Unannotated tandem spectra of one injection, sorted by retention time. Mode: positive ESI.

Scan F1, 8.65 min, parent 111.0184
peak	ProductMz	relative abundance
1	88.0035	87
2	89.0011	100
3	101.0086	90
4	107.0153	93

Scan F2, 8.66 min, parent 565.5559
peak	ProductMz	relative abundance
1	242.8499	7
2	281.2934	32
3	282.2781	100
4	283.2798	29
5	299.3033	10
6	299.3345	6
7	309.3266	33
8	310.3129	92
9	311.2986	10
10	327.3375	19
11	328.3162	8
12	329.2310	7
13	371.0988	7
14	392.7707	6
15	393.2793	6
16	547.5600	9
17	563.4023	7
18	563.5105	6

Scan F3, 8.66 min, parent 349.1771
peak	ProductMz	relative abundance
1	162.9026	88
2	224.8830	100
3	279.1886	89
4	292.1484	73
5	304.9276	96
6	326.9505	88
7	347.1993	59

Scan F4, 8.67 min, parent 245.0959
peak	ProductMz	relative abundance
1	124.0849	25
2	133.0650	22
3	206.1403	23
4	245.0973	100

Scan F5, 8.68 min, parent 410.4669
peak	ProductMz	relative abundance
1	85.9457	3
2	107.9635	12
3	230.0859	18
4	240.9198	16
5	273.1093	11
6	408.0416	8
7	410.4711	100

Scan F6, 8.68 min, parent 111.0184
peak	ProductMz	relative abundance
1	100.5092	100

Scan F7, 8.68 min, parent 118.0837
peak	ProductMz	relative abundance
1	108.5202	17
2	118.0862	100

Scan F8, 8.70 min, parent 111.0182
peak	ProductMz	relative abundance
1	98.0065	100
2	106.0138	97

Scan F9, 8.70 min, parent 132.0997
peak	ProductMz	relative abundance
1	86.0968	29
2	90.5065	21
3	99.5116	55
4	100.5091	100
5	108.5151	5
6	109.4970	24
7	109.5167	18
8	115.9637	58
9	118.6069	3
10	132.1022	74

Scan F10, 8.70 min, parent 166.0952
peak	ProductMz	relative abundance
1	124.0850	9
2	125.0829	10
3	139.1042	14
4	166.0960	100

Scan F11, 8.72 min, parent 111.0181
peak	ProductMz	relative abundance
1	88.0019	56
2	91.0072	98
3	93.1307	17
4	98.0178	67
5	100.0090	100
6	108.8995	16

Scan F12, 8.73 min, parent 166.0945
peak	ProductMz	relative abundance
1	124.0848	10
2	124.0971	14
3	125.0804	14
4	166.0978	100

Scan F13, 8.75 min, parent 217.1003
peak	ProductMz	relative abundance
1	151.9368	8
2	175.1098	11
3	217.1043	100

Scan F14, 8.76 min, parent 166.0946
peak	ProductMz	relative abundance
1	124.0861	100
2	148.0849	63

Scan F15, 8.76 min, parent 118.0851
peak	ProductMz	relative abundance
1	117.0826	18
2	118.0857	100

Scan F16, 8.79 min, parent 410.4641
peak	ProductMz	relative abundance
1	87.0797	48
2	90.9759	65
3	97.0572	71
4	101.0617	40
5	147.1605	7
6	184.9672	29
7	216.9220	75
8	228.2648	100
9	242.2876	41
10	346.8167	57
11	392.9973	9
12	408.2514	36

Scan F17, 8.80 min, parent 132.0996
peak	ProductMz	relative abundance
1	86.0964	100
2	106.8730	26
3	118.9679	19
4	132.0978	25

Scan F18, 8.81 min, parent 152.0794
peak	ProductMz	relative abundance
1	110.0708	64
2	111.1216	100

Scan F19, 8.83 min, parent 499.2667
peak	ProductMz	relative abundance
1	162.9064	95
2	190.9015	59
3	198.9211	75
4	231.1758	79
5	232.1253	83
6	284.8131	100
7	285.8115	92
8	286.8057	95
9	288.8221	12
10	372.9867	77
11	381.2944	51
12	398.9642	20
13	457.3446	66
14	479.9813	52
15	480.3904	56
16	497.2551	45

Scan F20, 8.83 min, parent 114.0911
peak	ProductMz	relative abundance
1	113.0670	15
2	114.0906	100
3	114.2092	3

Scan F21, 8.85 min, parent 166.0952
peak	ProductMz	relative abundance
1	124.0865	56
2	125.0862	34
3	166.0955	100

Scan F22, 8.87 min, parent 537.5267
peak	ProductMz	relative abundance
1	129.0505	3
2	161.1184	4
3	176.9757	3
4	182.8907	3
5	237.1423	3
6	251.1823	2
7	281.2884	19
8	282.2784	100
9	283.2813	18
10	284.2768	2
11	299.3029	23
12	300.3000	2
13	301.3029	2
14	309.1055	3
15	310.2811	2
16	369.7768	2
17	499.2691	3
18	537.5345	53

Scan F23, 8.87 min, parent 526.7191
peak	ProductMz	relative abundance
1	91.0580	20
2	106.9642	27
3	173.0666	14
4	190.9008	100
5	191.9242	13
6	287.2677	15
7	313.1786	12
8	357.1287	5
9	442.9984	14
10	468.2410	14
11	479.7773	11

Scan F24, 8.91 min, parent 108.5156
peak	ProductMz	relative abundance
1	107.9637	47
2	108.0870	100

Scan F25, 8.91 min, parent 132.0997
peak	ProductMz	relative abundance
1	86.0993	34
2	99.5114	42
3	100.5170	25
4	108.5141	46
5	109.5151	18
6	116.9706	19
7	117.5228	41
8	132.1027	100

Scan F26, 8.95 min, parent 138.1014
peak	ProductMz	relative abundance
1	123.0575	28
2	138.1009	100

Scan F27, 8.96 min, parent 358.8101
peak	ProductMz	relative abundance
1	140.0293	22
2	190.9006	100
3	191.9032	45
4	208.9125	63
5	315.8657	48
6	324.2639	41

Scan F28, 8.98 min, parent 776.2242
peak	ProductMz	relative abundance
1	223.0629	59
2	266.9947	23
3	281.0494	24
4	285.0129	38
5	286.0041	21
6	299.0620	86
7	300.0648	26
8	355.0695	99
9	356.0769	39
10	359.0279	68
11	371.1014	100
12	372.0975	42
13	373.0880	28
14	429.0949	28
15	445.1180	66
16	446.1236	31
17	503.1115	26
18	776.2327	33

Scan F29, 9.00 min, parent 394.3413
peak	ProductMz	relative abundance
1	152.1002	9
2	173.0091	6
3	173.0742	5
4	177.0953	9
5	250.1556	10
6	251.1647	3
7	323.2463	7
8	327.6579	5
9	331.2204	5
10	356.2576	8
11	368.8397	6
12	370.8492	6
13	391.3987	2
14	394.3442	100

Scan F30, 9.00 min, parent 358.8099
peak	ProductMz	relative abundance
1	114.0939	44
2	132.9895	15
3	190.9015	100
4	191.1384	12
5	191.8957	23
6	194.2150	6
7	208.9177	14
8	239.1248	24

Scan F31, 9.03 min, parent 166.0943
peak	ProductMz	relative abundance
1	121.0807	14
2	123.0799	9
3	124.0392	12
4	124.0839	31
5	125.0792	20
6	139.1160	8
7	148.0879	20
8	166.0966	100

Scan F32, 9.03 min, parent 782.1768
peak	ProductMz	relative abundance
1	117.0896	100
2	226.9464	100
3	233.1740	68
4	253.2160	100
5	285.9998	86
6	308.8845	63
7	322.1879	79
8	366.7040	89
9	547.4148	62
10	591.3666	87
11	615.3493	63
12	617.4808	64
13	626.4134	62
14	639.4539	72
15	737.5791	84
16	765.5278	67
17	780.5204	67
18	780.5551	90

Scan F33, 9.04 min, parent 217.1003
peak	ProductMz	relative abundance
1	171.9454	28
2	175.0973	100
3	183.0974	37
4	191.0881	49
5	200.9197	46

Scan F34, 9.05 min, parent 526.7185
peak	ProductMz	relative abundance
1	133.9747	20
2	184.8814	21
3	190.9014	100
4	191.2037	11
5	191.8996	34
6	206.9250	18
7	208.9100	43
8	268.2696	7
9	272.2755	18
10	365.0855	15
11	391.7771	9
12	392.9215	11
13	463.2222	15
14	480.9503	3
15	506.5338	12
16	524.4706	9

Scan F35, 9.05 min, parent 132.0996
peak	ProductMz	relative abundance
1	86.0973	70
2	87.0995	74
3	88.0042	100
4	101.0081	71
5	109.0228	81
6	112.0189	93
7	118.9683	60

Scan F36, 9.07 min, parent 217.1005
peak	ProductMz	relative abundance
1	80.9467	88
2	148.0863	100

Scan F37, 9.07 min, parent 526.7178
peak	ProductMz	relative abundance
1	188.9036	8
2	190.8993	100
3	191.9022	26
4	192.9091	14
5	235.9035	19
6	283.9369	6
7	285.8555	9
8	358.7884	12
9	399.9765	9
10	444.7265	6
11	465.1121	7
12	484.9642	17
13	509.1178	11

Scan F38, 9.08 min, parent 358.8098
peak	ProductMz	relative abundance
1	80.9461	14
2	99.0798	12
3	190.8995	100
4	208.0453	3
5	208.9118	31
6	272.8541	17
7	313.1953	20
8	341.1429	12
9	357.2781	10

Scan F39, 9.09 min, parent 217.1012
peak	ProductMz	relative abundance
1	160.1151	7
2	161.1099	2
3	189.1126	9
4	217.1050	100

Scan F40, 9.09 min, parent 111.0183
peak	ProductMz	relative abundance
1	93.0389	21
2	100.9550	22
3	106.0145	100

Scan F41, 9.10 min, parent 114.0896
peak	ProductMz	relative abundance
1	114.0324	23
2	114.0530	8
3	114.0912	100

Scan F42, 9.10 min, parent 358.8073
peak	ProductMz	relative abundance
1	119.9570	19
2	172.8815	21
3	184.8913	20
4	190.9014	100
5	208.9144	14
6	209.9148	27
7	210.9123	29
8	233.8882	15
9	299.1938	8
10	322.3489	5
11	341.2020	17
12	355.8692	16
13	357.2559	19

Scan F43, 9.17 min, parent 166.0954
peak	ProductMz	relative abundance
1	124.0843	25
2	125.0790	20
3	139.1233	8
4	166.0975	100

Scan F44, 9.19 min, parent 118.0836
peak	ProductMz	relative abundance
1	101.0065	15
2	118.0853	100

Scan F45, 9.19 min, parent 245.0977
peak	ProductMz	relative abundance
1	124.0957	28
2	176.1052	18
3	197.9834	22
4	205.1276	25
5	245.0984	100

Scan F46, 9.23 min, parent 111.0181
peak	ProductMz	relative abundance
1	110.0466	28
2	110.0713	100
3	110.9595	32
4	111.0583	50
5	111.0907	33

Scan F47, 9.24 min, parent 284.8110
peak	ProductMz	relative abundance
1	147.9973	13
2	232.8841	23
3	233.8964	11
4	238.8757	17
5	242.1572	15
6	243.8774	16
7	257.1613	2
8	258.1700	15
9	261.8920	17
10	263.8941	10
11	265.8824	8
12	279.9036	100
13	280.9073	14
14	283.1222	19

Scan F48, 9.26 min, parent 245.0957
peak	ProductMz	relative abundance
1	90.9745	13
2	176.0674	12
3	188.0855	8
4	245.0984	100

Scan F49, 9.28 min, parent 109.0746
peak	ProductMz	relative abundance
1	108.0537	17
2	109.0564	18
3	109.0764	100
4	109.2681	6

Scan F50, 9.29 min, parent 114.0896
peak	ProductMz	relative abundance
1	113.0707	17
2	114.0576	10
3	114.0910	100

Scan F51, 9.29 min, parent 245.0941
peak	ProductMz	relative abundance
1	124.0878	100
2	160.0298	98
3	160.1647	11

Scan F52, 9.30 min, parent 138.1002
peak	ProductMz	relative abundance
1	86.9402	19
2	119.9508	19
3	138.1027	100

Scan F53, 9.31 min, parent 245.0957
peak	ProductMz	relative abundance
1	162.9707	22
2	181.9757	18
3	186.0687	32
4	197.9858	23
5	203.0829	10
6	212.1200	3
7	245.0965	100

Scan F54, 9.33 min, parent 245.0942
peak	ProductMz	relative abundance
1	94.0730	75
2	124.0826	21
3	176.0824	62
4	226.1004	56
5	226.9486	57
6	229.1764	100

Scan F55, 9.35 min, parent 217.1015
peak	ProductMz	relative abundance
1	80.9468	26
2	90.9751	16
3	158.9619	8
4	192.9646	5
5	200.9298	10
6	201.0902	7
7	217.1042	100

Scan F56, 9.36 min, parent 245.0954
peak	ProductMz	relative abundance
1	124.0884	30
2	137.1295	18
3	145.0683	23
4	158.9626	16
5	197.9847	24
6	201.0206	16
7	218.1449	19
8	245.0942	100

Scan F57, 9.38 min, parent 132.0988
peak	ProductMz	relative abundance
1	86.0946	17
2	111.0192	29
3	114.9557	22
4	118.9704	18
5	120.0218	27
6	132.1005	100

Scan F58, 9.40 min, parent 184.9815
peak	ProductMz	relative abundance
1	114.9544	27
2	116.9711	29
3	132.9669	41
4	133.9756	56
5	140.9906	15
6	143.9560	100
7	145.9502	17
8	161.9671	45
9	179.9767	59
10	182.0426	28
11	184.9839	25

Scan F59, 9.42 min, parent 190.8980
peak	ProductMz	relative abundance
1	121.0495	9
2	122.0617	40
3	122.0896	57
4	132.9862	30
5	190.9007	100

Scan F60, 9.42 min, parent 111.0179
peak	ProductMz	relative abundance
1	103.0267	100

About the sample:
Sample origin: Homo sapiens
Instrument: maXis
Run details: material: facial skin swab; clinical group: healthy; extract: ethanol-water 1:1; method: C18 reverse phase, ESI positive, maXis
Data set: Shiseido skin samples
Repository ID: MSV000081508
